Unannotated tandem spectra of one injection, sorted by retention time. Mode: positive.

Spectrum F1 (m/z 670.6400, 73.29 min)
productMz <- c(118.9000, 121.8478, 270.0422, 291.3653, 312.8717, 353.3958, 354.3504, 354.4006, 355.4038, 356.4073, 444.0883, 476.0329, 521.8151, 537.7792, 630.0626, 649.7307, 651.7382)
intensity <- c(8, 8, 9, 7, 7, 25, 7, 91, 100, 37, 8, 7, 7, 8, 8, 16, 68)

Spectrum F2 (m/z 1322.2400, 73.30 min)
productMz <- c(547.9741, 680.9385, 681.7489, 708.9755, 709.8547, 723.9719, 734.8596, 735.8663, 736.9354, 737.8840, 764.9310, 765.9375, 812.2502, 1013.8059, 1038.4297, 1064.3265, 1118.5254, 1210.4808, 1234.5988, 1246.8138, 1248.6649, 1258.7969, 1260.6775, 1262.3625, 1264.8905, 1303.9084, 1304.7521, 1305.6740)
intensity <- c(6, 10, 8, 15, 19, 4, 25, 24, 100, 73, 5, 7, 4, 3, 3, 4, 5, 7, 4, 3, 4, 6, 3, 7, 4, 11, 28, 9)

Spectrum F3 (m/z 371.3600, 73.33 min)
productMz <- c(95.1156, 110.1032, 135.1261, 136.1600, 147.0930, 149.1885, 161.1955, 162.2076, 176.2176, 218.2682, 219.2692, 231.2726, 234.2954, 235.2257, 244.2709, 248.2910, 249.3012, 258.3038, 259.3044, 261.3111, 273.2847, 329.3847)
intensity <- c(15, 13, 25, 23, 24, 17, 35, 39, 32, 20, 24, 31, 39, 23, 100, 23, 22, 34, 51, 48, 20, 16)

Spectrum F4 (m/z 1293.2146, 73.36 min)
productMz <- c(555.8846, 582.8691, 650.8387, 652.8354, 666.5140, 680.8273, 681.8148, 694.7977, 707.0136, 708.8354, 709.7410, 710.9431, 737.4019, 842.8729, 1020.4749, 1030.3276, 1052.3190, 1058.1300, 1077.3186, 1081.5817, 1096.6726, 1107.8226, 1233.4279, 1234.5496, 1274.5621, 1275.5522)
intensity <- c(4, 4, 8, 6, 4, 34, 3, 5, 18, 100, 10, 5, 3, 3, 7, 5, 3, 5, 4, 6, 3, 10, 15, 4, 5, 27)

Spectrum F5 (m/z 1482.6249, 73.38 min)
productMz <- c(352.3938, 506.5656, 534.5969, 562.6288, 590.6608, 664.7324, 800.8955, 818.9056)
intensity <- c(3, 4, 4, 12, 4, 13, 8, 100)

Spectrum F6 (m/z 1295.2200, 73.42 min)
productMz <- c(530.7725, 652.7546, 653.7278, 680.7833, 682.0893, 682.8949, 707.6583, 708.8845, 709.8970, 711.0063, 734.8085, 736.8740, 841.0581, 929.9707, 949.5813, 1007.3370, 1013.0906, 1041.1282, 1043.1661, 1113.5514, 1161.8131, 1219.6077, 1235.6810, 1237.6500, 1249.5642, 1276.7485, 1277.6499, 1278.7351)
intensity <- c(9, 9, 12, 15, 38, 11, 12, 78, 65, 22, 100, 28, 15, 15, 13, 10, 18, 20, 24, 46, 13, 21, 12, 17, 10, 20, 44, 30)

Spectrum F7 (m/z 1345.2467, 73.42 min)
productMz <- c(609.6122, 665.9513, 666.8757, 679.0566, 680.1007, 681.1000, 682.0328, 683.0602, 693.0636, 702.6000, 715.3126, 719.9008, 735.7605, 740.7924, 741.8578, 759.9905, 782.8562, 819.2555, 859.1058, 936.2843, 1008.2242, 1108.6208, 1218.4384, 1230.3506, 1298.8086, 1309.7640, 1328.1702, 1329.2729)
intensity <- c(22, 56, 28, 18, 69, 73, 52, 18, 23, 16, 38, 17, 17, 17, 37, 21, 22, 20, 23, 21, 17, 26, 19, 20, 27, 41, 71, 100)

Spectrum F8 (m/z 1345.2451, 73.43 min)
productMz <- c(644.0153, 665.0292, 665.9821, 667.0740, 668.0582, 679.0012, 680.0630, 680.9993, 682.0206, 708.9493, 714.5563, 736.6696, 741.2019, 742.8560, 758.0911, 758.7650, 784.9440, 802.9714, 993.4299, 1034.3397, 1108.5146, 1134.5891, 1282.9537, 1285.4613, 1287.5251, 1309.7318, 1326.9225, 1327.7468)
intensity <- c(8, 35, 25, 34, 13, 47, 100, 83, 16, 14, 8, 8, 15, 10, 17, 9, 13, 7, 8, 7, 10, 10, 8, 16, 8, 14, 19, 50)

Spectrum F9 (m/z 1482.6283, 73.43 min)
productMz <- c(664.7307, 665.7363, 666.7409, 818.9047, 819.9072, 820.9113)
intensity <- c(7, 12, 4, 42, 100, 55)

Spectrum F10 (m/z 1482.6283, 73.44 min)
productMz <- c(664.9921, 665.9772, 819.2736, 820.2122, 821.1818)
intensity <- c(5, 6, 64, 100, 34)

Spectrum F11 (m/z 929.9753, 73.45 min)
productMz <- c(95.0858, 108.0339, 109.1011, 114.9634, 123.1165, 138.9789, 257.1558, 291.0089, 301.2306, 333.8977, 380.2877, 395.6876, 452.7190, 525.4243, 788.5901, 817.9104, 873.8273, 911.9710)
intensity <- c(48, 31, 54, 32, 59, 26, 36, 28, 31, 34, 31, 33, 35, 30, 32, 35, 37, 100)

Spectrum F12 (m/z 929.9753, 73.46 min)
productMz <- c(618.9761, 620.0415, 870.2260, 873.4103, 874.2596, 888.2712, 894.2159, 895.2524, 898.2145, 900.4318, 911.2699, 912.2737, 913.2228, 914.3341)
intensity <- c(5, 4, 5, 4, 8, 4, 12, 14, 4, 4, 12, 65, 100, 3)

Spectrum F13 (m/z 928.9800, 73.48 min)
productMz <- c(95.0856, 109.1013, 123.1167, 137.1322, 146.9992, 184.0729, 207.7628, 319.2302, 446.2127, 532.6108, 581.6387, 657.2528, 803.6685, 872.8412, 910.9752)
intensity <- c(80, 100, 67, 32, 27, 69, 26, 29, 32, 33, 88, 31, 30, 95, 88)

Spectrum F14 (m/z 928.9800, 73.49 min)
productMz <- c(604.7015, 617.7374, 618.9283, 629.9038, 643.9067, 870.5112, 871.3695, 872.2281, 873.1707, 893.2726, 894.3009, 901.2719, 910.2577, 911.2506, 912.2002)
intensity <- c(4, 3, 3, 3, 3, 3, 6, 5, 12, 4, 12, 3, 13, 59, 100)

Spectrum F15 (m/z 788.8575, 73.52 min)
productMz <- c(184.1860, 519.8546, 552.7848, 603.8553, 691.0405, 730.9285, 732.2327, 743.0331, 745.0616, 753.0463, 754.0582, 770.3027, 771.1335, 772.0952)
intensity <- c(9, 6, 19, 7, 4, 4, 4, 4, 4, 6, 8, 20, 78, 100)

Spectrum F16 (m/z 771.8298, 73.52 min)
productMz <- c(449.7556, 475.6606, 477.6649, 491.7800, 502.7846, 503.7082, 505.7871, 519.7620, 533.8096, 547.8176, 561.8397, 575.9114, 589.8151, 603.9321, 617.8409, 630.8116, 631.8794, 645.9519, 660.0052, 673.9482, 688.0006, 702.0356, 716.0250, 736.1355, 745.0642, 753.2552, 754.0319, 755.0488)
intensity <- c(6, 8, 5, 7, 9, 9, 9, 9, 4, 7, 8, 8, 8, 6, 7, 6, 9, 8, 4, 5, 10, 8, 10, 4, 8, 8, 100, 6)

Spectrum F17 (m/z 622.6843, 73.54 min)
productMz <- c(285.6958, 450.7530, 492.7290, 534.8052, 562.7886, 564.8159, 566.7474, 576.9702, 578.9271, 592.8596, 604.8127, 605.8329)
intensity <- c(7, 6, 18, 20, 7, 7, 9, 11, 100, 5, 81, 13)

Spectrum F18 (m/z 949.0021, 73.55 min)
productMz <- c(537.7738, 549.7543, 551.6904, 563.7665, 565.8021, 577.7178, 579.7489, 591.7950, 605.7334, 647.8515, 649.8537, 661.9340, 675.8715, 677.9340, 689.8879, 703.9889, 914.2209, 930.4930, 931.4359, 932.1993)
intensity <- c(6, 3, 34, 5, 8, 20, 23, 4, 8, 52, 39, 15, 100, 7, 9, 7, 4, 5, 14, 18)

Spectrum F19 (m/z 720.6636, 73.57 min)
productMz <- c(95.0854, 97.1034, 106.9167, 148.1181, 184.0736, 187.1262, 246.1618, 300.3200, 338.3792, 341.3602, 342.0258, 356.3894, 369.3540, 426.9717, 429.4294, 576.6339, 592.6467, 664.6965, 681.6778)
intensity <- c(23, 18, 16, 16, 100, 15, 20, 26, 26, 19, 18, 63, 36, 19, 21, 25, 25, 27, 19)

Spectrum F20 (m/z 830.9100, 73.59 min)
productMz <- c(494.7447, 506.7961, 522.8928, 533.9611, 550.9299, 562.8325, 564.8746, 574.8538, 578.9219, 592.9345, 690.1014, 733.0845, 747.0936, 757.0563, 771.1791, 773.1149, 774.1647, 775.1025, 787.1919, 789.1848, 795.1300, 796.1663, 797.1644, 799.1873, 803.1577, 812.2810, 813.1398, 814.1384)
intensity <- c(5, 3, 4, 3, 7, 3, 3, 5, 4, 6, 5, 32, 7, 3, 4, 15, 7, 9, 4, 8, 8, 24, 4, 6, 4, 11, 100, 65)

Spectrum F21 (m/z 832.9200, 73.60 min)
productMz <- c(268.3003, 282.3158, 296.3313, 324.3618, 338.3792, 352.3941, 506.5662, 520.5819, 524.5748, 534.5982, 548.6138, 562.6297, 566.6254, 576.6450, 580.6398, 590.6608, 594.6556, 604.6756, 618.6896, 814.9120, 815.9175, 832.9228)
intensity <- c(1, 2, 3, 1, 1, 2, 1, 14, 1, 3, 3, 3, 1, 18, 2, 12, 1, 1, 1, 14, 1, 100)

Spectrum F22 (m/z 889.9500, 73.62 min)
productMz <- c(855.1534, 871.2454, 872.2299, 873.1927)
intensity <- c(14, 4, 23, 100)

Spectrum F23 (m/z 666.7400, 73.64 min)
productMz <- c(648.0433, 649.0473)
intensity <- c(100, 12)

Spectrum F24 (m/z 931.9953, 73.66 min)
productMz <- c(259.3128, 576.8992, 577.8649, 578.9366, 592.9021, 595.0236, 605.8169, 606.8099, 631.8978, 632.9385, 633.8051, 634.9630, 857.7500, 871.3457, 872.2985, 873.1815, 874.2146, 876.0984, 877.1479, 878.0229, 880.3002, 887.2900, 897.2068, 898.2484, 899.3013, 914.3313, 915.2360, 916.1968)
intensity <- c(6, 4, 4, 9, 5, 5, 7, 7, 5, 5, 9, 4, 6, 5, 4, 5, 4, 5, 6, 10, 18, 4, 9, 72, 5, 34, 94, 100)

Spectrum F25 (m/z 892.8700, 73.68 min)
productMz <- c(173.0960, 201.1272, 202.1303, 209.0442, 219.1381, 228.7737, 250.1501, 319.0076, 358.9309, 430.2865, 442.9483, 548.4464, 579.2739, 632.2662)
intensity <- c(9, 100, 13, 3, 13, 3, 3, 3, 3, 3, 3, 4, 4, 3)

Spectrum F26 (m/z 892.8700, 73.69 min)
productMz <- c(201.1796, 202.2488, 565.8496, 591.8107, 593.7221, 619.8605, 821.2147, 836.1860, 837.1714, 844.2306, 858.1770, 874.1552, 875.2681, 876.2750)
intensity <- c(70, 12, 17, 18, 12, 39, 14, 13, 11, 14, 38, 28, 100, 93)

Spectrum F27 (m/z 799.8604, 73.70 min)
productMz <- c(435.6753, 463.6594, 491.7052, 505.7701, 519.8677, 531.9944, 533.8038, 547.8656, 559.9175, 561.9052, 575.9209, 589.8765, 603.9246, 617.8579, 632.0072, 645.9359, 667.1227, 668.0135, 669.0760, 673.9592, 687.9202, 702.0815, 716.0281, 730.0511, 744.1237, 770.1318, 782.0514, 782.9915)
intensity <- c(7, 6, 6, 5, 9, 6, 7, 13, 9, 10, 6, 9, 6, 9, 9, 12, 10, 20, 34, 14, 7, 7, 10, 8, 9, 12, 100, 9)

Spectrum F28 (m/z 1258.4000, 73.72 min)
productMz <- c(594.8964, 608.9429, 623.0460, 636.9924, 651.1378, 652.8590, 653.9614, 665.0721, 681.9395, 694.9280, 695.9194, 697.9437, 1046.6360, 1146.5073, 1198.6211, 1200.9448, 1202.5587, 1223.4934, 1240.7113, 1241.7772)
intensity <- c(58, 15, 10, 7, 17, 5, 5, 100, 6, 5, 7, 13, 3, 4, 18, 4, 8, 4, 27, 10)

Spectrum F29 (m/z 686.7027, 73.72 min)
productMz <- c(429.2824, 431.2044, 523.7169, 592.8802, 593.7722, 667.9423, 668.8872, 669.7701)
intensity <- c(5, 12, 5, 100, 4, 7, 19, 7)

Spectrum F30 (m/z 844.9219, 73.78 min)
productMz <- c(532.8849, 576.8273, 588.8292, 590.8822, 592.9742, 594.9606, 608.9044, 659.8031, 747.0397, 809.1593, 810.1874, 826.1899, 827.1871, 828.1587)
intensity <- c(14, 11, 19, 11, 7, 9, 28, 6, 11, 6, 7, 6, 100, 41)

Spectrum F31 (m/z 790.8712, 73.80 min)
productMz <- c(97.1012, 111.1170, 156.8976, 184.0730, 185.0778, 258.2804, 272.2953, 282.3158, 286.3107, 296.3315, 300.3259, 310.3457, 328.3593, 338.3769, 356.3884, 534.5964, 538.5953, 592.6745, 772.8691, 790.8735)
intensity <- c(1, 1, 1, 3, 1, 1, 1, 2, 3, 2, 9, 1, 1, 1, 5, 4, 1, 14, 3, 100)

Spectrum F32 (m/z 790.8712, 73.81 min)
productMz <- c(534.8689, 535.9462, 592.9135, 593.7547, 605.7331, 772.2485, 773.1650, 774.0875)
intensity <- c(7, 4, 100, 5, 18, 6, 32, 45)

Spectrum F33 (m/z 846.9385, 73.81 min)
productMz <- c(534.8304, 590.9174, 828.2461, 829.2975, 830.2930)
intensity <- c(21, 46, 9, 100, 32)

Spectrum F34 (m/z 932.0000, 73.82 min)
productMz <- c(217.2578, 577.0210, 578.8622, 590.9495, 591.8470, 592.8824, 604.8870, 606.8937, 629.8303, 630.9346, 632.8389, 635.0399, 647.9493, 663.9761, 858.3020, 871.1735, 872.1442, 875.2406, 876.2675, 879.3109, 886.3512, 896.2487, 897.2429, 900.2429, 901.2275, 913.2524, 914.2876, 915.2474)
intensity <- c(5, 4, 4, 5, 4, 4, 5, 6, 5, 5, 8, 5, 5, 5, 4, 4, 7, 4, 10, 7, 5, 5, 52, 4, 4, 34, 100, 80)

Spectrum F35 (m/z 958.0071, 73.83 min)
productMz <- c(617.8857, 856.3099, 898.3477, 899.2189, 900.2920, 901.2787, 902.2671, 913.3831, 921.2175, 922.3246, 923.2563, 926.2589, 930.3400, 939.3342, 940.3063, 941.2648)
intensity <- c(3, 4, 4, 3, 5, 3, 7, 3, 4, 11, 3, 4, 3, 30, 100, 32)

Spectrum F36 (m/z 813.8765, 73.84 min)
productMz <- c(407.6641, 449.6801, 463.6859, 477.6951, 491.7174, 505.7906, 519.7557, 533.7644, 545.8708, 547.9194, 561.9174, 575.7985, 589.9093, 603.9474, 617.9170, 631.9138, 645.8974, 659.9191, 674.0043, 688.0122, 702.0927, 716.0153, 730.0525, 744.0302, 756.0245, 758.0432, 795.5017, 796.1401)
intensity <- c(6, 7, 7, 7, 8, 8, 9, 8, 6, 11, 8, 10, 12, 11, 9, 14, 14, 11, 13, 10, 9, 12, 11, 13, 15, 14, 6, 100)

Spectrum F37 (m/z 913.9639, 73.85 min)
productMz <- c(853.9702, 855.3044, 856.2754, 858.2030, 872.3149, 877.6991, 878.3477, 882.2930, 895.2991, 896.2094, 897.2078)
intensity <- c(8, 4, 8, 5, 5, 4, 14, 5, 31, 100, 11)

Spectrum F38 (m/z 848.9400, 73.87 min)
productMz <- c(534.9136, 535.9156, 591.0078, 591.9757, 830.3444, 831.2990)
intensity <- c(8, 16, 16, 34, 100, 8)

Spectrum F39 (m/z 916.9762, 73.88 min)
productMz <- c(109.1011, 123.1169, 243.1741, 267.2681, 295.2997, 323.3308, 538.5897, 594.6552, 650.7188, 898.9667, 916.9852)
intensity <- c(4, 5, 5, 56, 6, 100, 3, 7, 5, 4, 54)

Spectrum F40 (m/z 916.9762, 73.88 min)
productMz <- c(594.8926, 650.9780, 843.3066, 864.2072, 881.5400, 882.2495, 898.2797, 899.2823, 900.2343)
intensity <- c(19, 13, 3, 13, 8, 100, 5, 20, 37)

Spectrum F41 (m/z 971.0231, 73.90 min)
productMz <- c(577.9326, 603.7786, 616.9340, 620.9180, 647.0575, 660.0472, 687.8180, 688.9835, 689.9622, 715.9425, 912.3245, 914.3434, 915.2096, 916.2949, 918.3577, 925.3724, 936.3177, 937.3462, 938.3331, 953.2776, 954.3217, 955.2760, 956.2113)
intensity <- c(3, 12, 3, 4, 4, 3, 10, 8, 22, 16, 4, 8, 18, 15, 3, 3, 18, 14, 6, 28, 87, 100, 3)

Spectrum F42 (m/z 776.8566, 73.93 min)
productMz <- c(97.1012, 216.2314, 254.2847, 268.3001, 272.2949, 282.3164, 296.3309, 300.3259, 328.3587, 354.3725, 356.3885, 758.8492, 776.8589)
intensity <- c(1, 1, 2, 4, 18, 4, 8, 34, 1, 1, 4, 5, 100)

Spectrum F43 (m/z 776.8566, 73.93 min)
productMz <- c(594.9390, 731.1018, 758.0510, 759.0833, 760.0364)
intensity <- c(4, 7, 5, 44, 100)

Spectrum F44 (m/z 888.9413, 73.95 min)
productMz <- c(594.8788, 854.2245, 871.4058, 872.1942, 872.8069)
intensity <- c(8, 5, 16, 100, 3)

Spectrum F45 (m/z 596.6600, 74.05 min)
productMz <- c(577.7865, 578.8491)
intensity <- c(69, 100)

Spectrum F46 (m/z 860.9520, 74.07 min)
productMz <- c(520.8821, 522.8687, 534.7806, 548.8740, 562.8234, 566.8669, 576.9165, 577.9645, 578.8693, 579.9174, 590.8218, 592.9213, 594.8856, 604.8781, 608.7506, 650.9047, 825.4248, 842.3120, 843.2513, 844.1774)
intensity <- c(4, 3, 3, 9, 4, 3, 7, 3, 4, 4, 4, 5, 5, 7, 3, 5, 3, 17, 100, 100)

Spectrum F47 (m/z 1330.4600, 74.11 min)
productMz <- c(352.3939, 664.7323, 665.7362, 666.7396)
intensity <- c(4, 53, 100, 52)

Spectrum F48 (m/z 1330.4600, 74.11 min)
productMz <- c(664.9841, 665.9784, 666.9329)
intensity <- c(58, 100, 42)

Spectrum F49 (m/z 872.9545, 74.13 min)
productMz <- c(536.7741, 548.8541, 549.7292, 550.8274, 560.8595, 562.8016, 573.7888, 575.7588, 588.8525, 602.9194, 604.9120, 616.8965, 636.9062, 687.9119, 775.0974, 789.0072, 815.1566, 816.1342, 817.1265, 823.1793, 831.2803, 837.2563, 838.1793, 841.2083, 845.2385, 854.2780, 855.1946, 856.2321)
intensity <- c(4, 4, 4, 4, 7, 3, 5, 4, 7, 3, 5, 4, 44, 7, 15, 4, 16, 7, 11, 3, 4, 7, 33, 7, 6, 15, 100, 74)

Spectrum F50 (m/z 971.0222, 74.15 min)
productMz <- c(687.8522, 713.9092, 828.3317, 911.2539, 912.3818, 913.2384, 914.2021, 915.2177, 918.3413, 934.3080, 935.3263, 936.3428, 939.2776, 952.3474, 953.3301, 954.2719)
intensity <- c(11, 7, 4, 4, 4, 4, 20, 25, 4, 3, 5, 16, 4, 23, 67, 100)

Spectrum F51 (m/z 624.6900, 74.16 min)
productMz <- c(95.9568, 106.9079, 147.9854, 160.0902, 186.1735, 284.9799, 296.3321, 297.3355, 298.3358, 300.3257, 301.3293, 302.3327, 311.3527, 338.3774, 339.3811, 340.3850, 367.4109, 373.1637, 404.0773, 494.5596, 535.5995, 536.6016, 606.6532)
intensity <- c(6, 4, 5, 5, 5, 5, 9, 12, 5, 37, 55, 36, 7, 44, 100, 59, 5, 5, 6, 9, 7, 17, 15)

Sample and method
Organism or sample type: Homo sapiens
Instrument: LTQ Orbitrap Velos
Time: 48 h
Treatment: icMERS-CoV infection
Method: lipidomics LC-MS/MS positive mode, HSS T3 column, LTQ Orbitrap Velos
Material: primary human airway epithelial cells
Data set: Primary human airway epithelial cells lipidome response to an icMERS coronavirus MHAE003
